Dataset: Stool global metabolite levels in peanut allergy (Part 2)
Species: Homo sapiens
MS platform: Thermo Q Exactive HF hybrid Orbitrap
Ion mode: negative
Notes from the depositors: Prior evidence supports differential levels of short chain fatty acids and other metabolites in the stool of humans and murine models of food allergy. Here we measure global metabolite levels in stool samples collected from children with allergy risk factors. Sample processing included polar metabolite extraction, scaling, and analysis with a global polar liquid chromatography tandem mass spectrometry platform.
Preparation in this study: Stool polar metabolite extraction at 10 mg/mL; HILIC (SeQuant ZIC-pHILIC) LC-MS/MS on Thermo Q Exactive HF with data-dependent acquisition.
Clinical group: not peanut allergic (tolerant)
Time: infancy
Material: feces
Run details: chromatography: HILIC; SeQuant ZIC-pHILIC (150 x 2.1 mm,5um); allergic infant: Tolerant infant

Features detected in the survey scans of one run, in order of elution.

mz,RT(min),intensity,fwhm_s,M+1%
305.0181,8.08,6.9e4,14,-
207.0505,8.08,6.8e4,20,-
247.1083,8.08,6.1e4,17,-
256.0824,8.08,5.9e4,19,-
162.0555,8.08,5.3e4,16,-
128.0457,8.08,3.8e4,13,-
229.1553,8.08,3.7e4,16,-
467.1409,8.08,3.6e4,7,-
294.0981,8.08,3.6e4,17,-
167.0013,8.08,3.4e4,8,-
120.0495,8.10,1.4e5,14,-
121.0570,8.10,8.7e4,5,-
114.0495,8.10,7.4e4,22,-
101.0234,8.10,6.3e4,14,-
181.0862,8.10,4.6e4,13,-
206.0488,8.10,4.4e4,10,-
384.1298,8.10,3.8e4,8,-
209.0122,8.10,3.5e4,13,-
121.0287,8.13,1.3e5,33,-
181.0057,8.13,9.5e4,10,-
103.0392,8.13,5.8e4,54,-
115.0393,8.13,5.6e4,32,-
231.0506,8.13,4.2e4,21,-
89.0081,8.13,3.9e4,49,-
197.0215,8.15,2.3e5,17,-
339.0929,8.15,2.2e5,19,15
335.0619,8.15,1.4e5,27,-
179.9967,8.15,1.1e5,16,-
138.0189,8.15,7.5e4,11,-
101.0287,8.15,7.3e4,5,-
98.0239,8.15,5.9e4,17,-
225.0763,8.15,5.2e4,17,-
93.0004,8.15,3.7e4,26,-
114.0552,8.15,3.4e4,20,-
187.0607,8.17,1.3e5,14,-
146.0452,8.17,1.2e5,13,-
137.0350,8.17,9.5e4,16,-
121.0573,8.17,9.1e4,16,-
129.0549,8.17,7.9e4,24,-
497.2003,8.17,5.8e4,17,-
128.0346,8.17,5.8e4,16,-
255.1237,8.17,5.6e4,16,-
127.0573,8.17,4.5e4,6,-
127.0392,8.17,3.9e4,21,-
331.1374,8.17,3.8e4,7,-
145.0500,8.17,3.7e4,10,-
243.1236,8.20,2.3e5,15,13
159.0414,8.20,1.5e5,6,-
101.0290,8.20,1.1e5,12,-
181.0949,8.20,8.6e4,12,-
181.0071,8.20,7.2e4,6,-
219.0505,8.20,6.3e4,29,-
173.0563,8.20,6.1e4,13,-
347.0982,8.20,5.8e4,19,-
163.0238,8.20,5.8e4,7,-
230.1031,8.20,5.7e4,22,-
149.0706,8.20,4.2e4,7,-
151.0394,8.20,4.0e4,10,-
103.9979,8.20,3.5e4,21,-
256.0936,8.20,3.5e4,18,-
203.0309,8.20,3.4e4,16,-
159.1136,8.22,1.5e5,14,-
341.1353,8.22,1.2e5,12,-
95.9792,8.22,6.3e4,25,-
88.0391,8.22,4.8e4,14,-
164.0708,8.22,3.9e4,8,-
447.2169,8.22,3.5e4,14,-
243.0595,8.25,1.2e5,17,-
319.1620,8.25,8.7e4,11,-
138.0190,8.25,7.2e4,7,-
177.0764,8.25,5.9e4,14,-
128.0710,8.25,5.9e4,8,-
176.0559,8.25,5.3e4,26,-
175.0605,8.25,5.2e4,8,-
189.0335,8.25,3.8e4,18,-
115.0868,8.25,3.8e4,16,-
159.1124,8.28,1.6e5,12,-
216.0985,8.28,1.3e5,13,-
150.0389,8.28,8.5e4,13,-
160.0739,8.28,5.8e4,13,-
287.1247,8.28,4.6e4,22,-
369.1410,8.28,4.4e4,30,-
114.9355,8.28,4.2e4,21,-
131.0900,8.28,4.1e4,11,-
314.1357,8.28,3.9e4,31,-
180.0661,8.28,3.8e4,9,-
267.0987,8.28,3.5e4,26,-
159.0401,8.30,1.4e5,7,-
170.0568,8.30,4.7e4,9,-
126.9861,8.30,3.9e4,10,-
92.0206,8.32,4.6e4,48,-
214.0716,8.32,3.6e4,18,-
119.0252,8.34,9.9e4,13,-
95.9790,8.34,6.1e4,41,-
225.0642,8.34,4.2e4,21,-
206.0818,8.34,4.0e4,15,-
160.0742,8.34,3.7e4,6,-
269.0455,8.34,3.7e4,39,-
239.0592,8.37,1.3e5,15,-
323.0617,8.37,5.2e4,19,-
151.0392,8.37,3.4e4,20,-
380.1674,8.39,1.4e5,15,19
111.0191,8.39,1.3e5,13,-
131.0342,8.39,1.2e5,12,-
121.0288,8.39,1.0e5,23,-
259.0822,8.39,1.0e5,16,-
330.1670,8.39,8.6e4,52,20
87.0076,8.39,7.4e4,25,-
287.0770,8.39,6.9e4,25,-
346.0813,8.39,5.5e4,13,-
325.1142,8.39,4.9e4,28,-
123.9014,8.39,4.7e4,17,-
90.0268,8.39,4.4e4,25,-
218.0413,8.39,3.9e4,16,-
201.0512,8.39,3.8e4,19,-
384.1508,8.41,3.7e4,17,-
260.0776,8.43,2.7e5,15,9
235.0723,8.43,9.0e4,31,-
174.0767,8.43,8.9e4,16,-
107.0415,8.43,4.7e4,13,-
281.1064,8.43,4.5e4,15,-
313.0847,8.43,3.7e4,14,-
344.1824,8.43,3.7e4,22,-
406.1116,8.43,3.4e4,12,-
101.0234,8.45,2.1e5,8,-
249.0614,8.45,1.0e5,20,-
323.0982,8.45,9.8e4,26,-
376.1361,8.45,9.7e4,15,22
393.0974,8.45,6.8e4,12,-
289.1292,8.45,6.5e4,22,-
317.1606,8.45,3.8e4,14,-
131.0342,8.47,1.7e5,20,-
157.0501,8.47,1.6e5,16,-
215.0922,8.47,1.4e5,16,6
410.1778,8.47,4.4e4,15,-
89.0386,8.47,4.0e4,23,-
161.0087,8.47,3.6e4,16,-
143.0345,8.47,3.5e4,26,-
71.0127,8.50,2.2e5,22,-
193.0172,8.50,4.3e4,23,-
379.1356,8.50,3.6e4,13,-
100.0394,8.52,1.5e5,19,-
216.0874,8.52,1.4e5,38,-
261.0615,8.52,1.3e5,18,-
289.0929,8.52,5.3e4,21,-
142.0504,8.52,5.0e4,23,-
72.9920,8.52,4.2e4,19,-
281.1069,8.52,3.9e4,11,-
96.9764,8.52,3.9e4,44,-
280.0285,8.54,2.3e5,17,13
171.0658,8.54,2.0e5,14,9
220.0823,8.54,1.2e5,18,-
396.1510,8.54,1.2e5,16,-
372.1159,8.54,7.9e4,14,-
140.0488,8.54,5.0e4,17,-
273.1093,8.54,4.5e4,22,-
130.0626,8.54,4.1e4,5,-
89.0082,8.54,4.0e4,9,-
215.0669,8.54,4.0e4,15,-
275.1138,8.54,3.8e4,17,-
229.1084,8.54,3.7e4,8,-
103.9981,8.54,3.6e4,11,-
101.0234,8.56,2.7e5,47,-
214.0214,8.56,1.4e5,17,-
113.0236,8.56,9.9e4,20,-
305.0878,8.56,9.4e4,57,-
170.9964,8.56,7.7e4,14,-
219.0772,8.56,6.3e4,16,-
129.0550,8.56,5.4e4,25,-
180.0592,8.56,4.1e4,15,-
140.0346,8.56,3.9e4,11,-
129.0914,8.56,3.8e4,19,-
242.0781,8.58,2.6e5,17,8
165.0392,8.58,5.3e4,34,-
180.0585,8.58,4.6e4,23,-
114.9355,8.58,3.5e4,21,-
151.0585,8.60,1.2e5,9,-
123.0549,8.60,1.1e5,13,-
173.0075,8.60,1.0e5,14,-
368.1196,8.60,8.2e4,11,-
190.0715,8.60,7.0e4,17,-
137.0600,8.60,6.2e4,13,-
277.1291,8.60,5.3e4,16,-
198.0403,8.60,4.5e4,19,-
187.1430,8.60,4.1e4,14,-
195.0329,8.60,3.7e4,28,-
221.0663,8.63,2.4e5,31,8
143.1070,8.63,1.9e5,207,-
228.0987,8.63,1.5e5,17,-
188.0672,8.63,1.3e5,16,-
217.0713,8.63,8.9e4,16,-
152.0227,8.63,8.8e4,16,-
329.2192,8.63,8.1e4,17,18
303.0594,8.63,7.2e4,13,-
270.1096,8.63,6.2e4,15,-
299.0633,8.63,5.8e4,10,-
123.9014,8.63,5.5e4,22,-
235.0082,8.63,5.4e4,16,-
214.0830,8.63,5.1e4,25,-
363.1407,8.63,3.8e4,18,-
